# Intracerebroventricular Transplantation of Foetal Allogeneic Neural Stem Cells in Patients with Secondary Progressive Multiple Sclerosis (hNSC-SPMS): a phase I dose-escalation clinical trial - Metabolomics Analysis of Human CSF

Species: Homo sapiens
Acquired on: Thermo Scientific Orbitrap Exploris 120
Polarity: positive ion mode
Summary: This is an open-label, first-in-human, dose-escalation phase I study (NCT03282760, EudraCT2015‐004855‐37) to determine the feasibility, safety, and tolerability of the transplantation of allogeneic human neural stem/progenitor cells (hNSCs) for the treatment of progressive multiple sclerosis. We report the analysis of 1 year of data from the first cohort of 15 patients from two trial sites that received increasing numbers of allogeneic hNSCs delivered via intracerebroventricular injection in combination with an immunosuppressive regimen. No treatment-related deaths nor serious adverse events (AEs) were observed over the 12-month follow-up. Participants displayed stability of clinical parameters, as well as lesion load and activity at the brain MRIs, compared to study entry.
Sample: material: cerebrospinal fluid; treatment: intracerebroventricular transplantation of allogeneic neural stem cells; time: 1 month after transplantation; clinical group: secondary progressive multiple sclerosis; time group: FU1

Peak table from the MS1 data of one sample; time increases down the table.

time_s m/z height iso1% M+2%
120 413.2666 1.3e5 - -
120 335.1670 1.1e5 - -
120 185.1173 8.5e4 - -
120 715.5756 8.0e4 - -
120 105.9537 5.8e5 - -
120 183.1379 3.2e5 - -
120 205.0171 2.8e5 - -
120 201.1485 1.8e5 - -
120 365.8005 1.2e5 - -
120 179.1066 9.5e4 - -
120 783.1871 7.6e4 - -
120 405.2847 7.0e5 - -
120 421.2655 6.1e5 34 -
120 151.1230 4.4e5 - -
120 389.2511 2.4e5 - -
120 744.5555 1.6e5 - -
120 754.0611 1.4e5 - -
120 434.3058 1.3e5 - -
120 369.2635 1.3e5 - -
120 809.5301 1.3e5 112 -
120 237.2213 7.3e4 - -
120 100.1123 7.1e4 - -
120 387.2742 8.5e5 19 -
120 234.1464 5.5e5 - -
120 230.1057 2.5e5 - -
120 797.5293 1.9e5 - -
120 771.6100 1.3e5 - -
120 288.2533 1.3e5 - -
120 824.0460 1.2e5 - -
120 353.2941 9.9e4 - -
120 207.1380 7.1e4 - -
120 200.9723 7.0e4 - -
120 384.8268 6.0e4 - -
121 171.1492 8.7e5 - -
121 212.1645 8.5e5 - -
121 432.7640 3.9e5 31 -
121 288.2897 2.7e5 - -
121 422.3113 2.3e5 - -
121 786.5378 1.7e5 67 -
121 771.0381 1.3e5 - -
121 874.5550 7.1e4 - -
121 406.2744 6.7e4 - -
121 221.1148 2.3e5 - -
121 753.0545 1.1e5 - -
121 800.5501 1.0e5 - -
121 496.3404 1.0e5 - -
121 112.5197 9.6e4 - -
121 259.1541 8.8e4 - -
121 766.0609 7.3e4 - -
121 126.0551 6.1e4 - -
121 175.0900 5.6e4 - -
121 293.1959 6.9e5 - -
121 145.0759 3.9e5 - -
121 785.6531 3.6e5 - -
121 391.2844 2.6e5 - -
121 770.6072 2.1e5 - -
121 759.0375 1.2e5 - -
121 407.3459 9.9e4 - -
121 155.0703 9.4e4 - -
121 689.1626 9.3e4 - -
121 314.2771 7.0e4 - -
121 122.9697 6.3e4 - -
121 745.5944 1.5e5 - -
121 384.3249 1.4e5 - -
121 821.5307 1.2e5 70 -
121 771.5410 8.8e4 - -
121 241.1435 8.6e4 - -
122 356.2936 4.0e5 56 -
122 186.1308 3.9e5 - -
122 352.7928 2.9e5 - -
122 199.1310 2.6e5 - -
122 798.5363 1.9e5 95 -
122 286.2741 1.4e5 - -
122 235.2056 6.4e4 - -
122 181.0859 2.3e5 - -
122 184.0733 1.8e5 - -
122 113.0711 1.5e5 - -
122 263.1254 1.2e5 - -
122 560.1320 8.2e4 - -
122 752.5769 6.8e4 - -
122 873.5428 6.3e4 - -
122 813.0532 6.2e4 - -
122 230.2479 3.0e5 - -
122 191.1278 2.0e5 - -
122 101.0599 1.8e5 - -
122 282.2791 6.0e4 - -
123 230.2115 8.2e5 - -
123 812.6174 6.1e5 - -
123 731.6079 4.0e5 50 -
123 227.2005 2.3e5 - -
123 757.6224 2.0e5 - -
123 742.5758 1.9e5 53 -
123 793.5937 1.6e5 - -
123 397.3246 1.2e5 - -
123 370.3092 9.8e4 - -
123 768.5910 7.6e5 46 -
123 794.6062 7.2e5 - -
123 811.6692 5.1e5 - -
123 357.0493 4.9e5 22 -
123 776.2329 4.7e5 58 -
123 756.5546 3.8e5 60 -
123 772.5858 3.7e5 - -
123 415.0524 3.7e5 30 -
123 706.5387 3.5e5 44 -
123 782.0619 3.4e5 79 -
123 796.6224 2.5e5 49 -
123 786.6564 2.0e5 45 -
123 746.6070 1.9e5 51 -
123 688.1622 1.8e5 - -
123 747.5739 1.5e5 - -
123 258.2064 1.5e5 - -
123 215.1642 1.4e5 - -
123 753.5569 9.1e4 - -
123 233.1149 7.7e4 - -
123 790.6231 7.5e4 - -
123 131.9619 5.7e4 - -
123 352.2910 5.9e5 - -
123 313.1621 4.0e5 - -
123 286.9583 3.1e5 - -
123 296.2584 1.9e5 - -
123 197.1536 1.7e5 - -
123 179.1431 1.7e5 - -
123 447.2929 1.3e5 - -
123 820.5824 1.0e5 - -
123 115.0768 9.5e4 - -
123 161.1325 9.3e4 - -
123 243.1591 8.2e4 - -
123 91.0575 6.4e4 - -
123 344.2150 5.7e4 - -
123 393.8316 5.7e4 - -
123 109.1014 5.5e4 - -
123 209.1536 5.5e5 - -
123 717.5913 1.5e5 45 -
123 357.8032 1.1e5 - -
123 398.8423 7.6e4 - -
124 226.1802 3.7e5 - -
124 125.0962 1.1e5 - -
124 88.0758 1.1e5 - -
124 327.2144 1.0e5 - -
124 255.1571 9.3e4 - -
124 269.1384 6.7e4 - -
124 350.2938 5.3e4 - -
124 213.6005 4.5e5 - -
124 228.2686 2.0e5 - -
124 406.3381 1.5e5 71 -
124 397.3327 1.3e5 74 -
124 185.1173 1.2e5 - -
124 809.0848 1.0e5 - -
124 234.1138 1.0e5 - -
124 375.2120 8.0e4 - -
124 820.5279 6.6e4 - -
124 114.9648 6.2e4 - -
124 405.2848 9.3e5 - -
124 200.0740 8.8e5 - -
124 313.2374 7.8e5 17 -
124 302.3054 6.2e5 - -
124 235.1304 3.9e5 - -
124 387.2742 3.5e5 - -
124 157.0495 3.4e5 - -
124 744.5912 3.3e5 - -
124 813.6211 2.8e5 31 -
124 746.5711 2.3e5 - -
124 814.6882 1.8e5 - -
124 735.5742 1.7e5 - -
124 634.1512 9.6e4 - -
124 230.1056 7.9e4 - -
124 311.2217 7.8e4 - -
124 341.3050 6.2e4 - -
124 813.5575 5.6e4 - -
124 206.5127 8.6e5 - -
124 291.0877 3.5e5 - -
124 189.0400 2.9e5 - -
124 792.5908 2.7e5 - -
124 807.0688 2.0e5 - -
124 339.0542 1.9e5 - -
124 836.6159 1.8e5 57 -
124 806.0613 1.8e5 - -
124 318.3003 1.7e5 - -
124 431.7563 1.6e5 - -
124 799.6693 1.1e5 - -
124 370.9917 1.1e5 - -
124 322.0778 1.0e5 - -
124 251.2006 7.7e4 - -
124 384.8268 7.4e4 - -
125 788.6093 7.5e5 31 -
125 373.2197 4.2e5 - -
125 258.2791 3.8e5 - -
125 225.0436 3.7e5 - -
125 793.5605 3.0e5 - -
125 818.5673 1.6e5 80 -
125 199.1692 1.1e5 - -
125 247.1666 1.1e5 - -
125 371.3163 1.1e5 - -
125 772.6209 1.0e5 - -
125 352.2119 9.9e4 - -
125 742.1967 8.2e4 - -
125 754.5626 8.0e4 - -
125 393.3302 7.4e4 - -
125 772.0763 6.1e4 - -
125 338.3417 5.9e4 - -
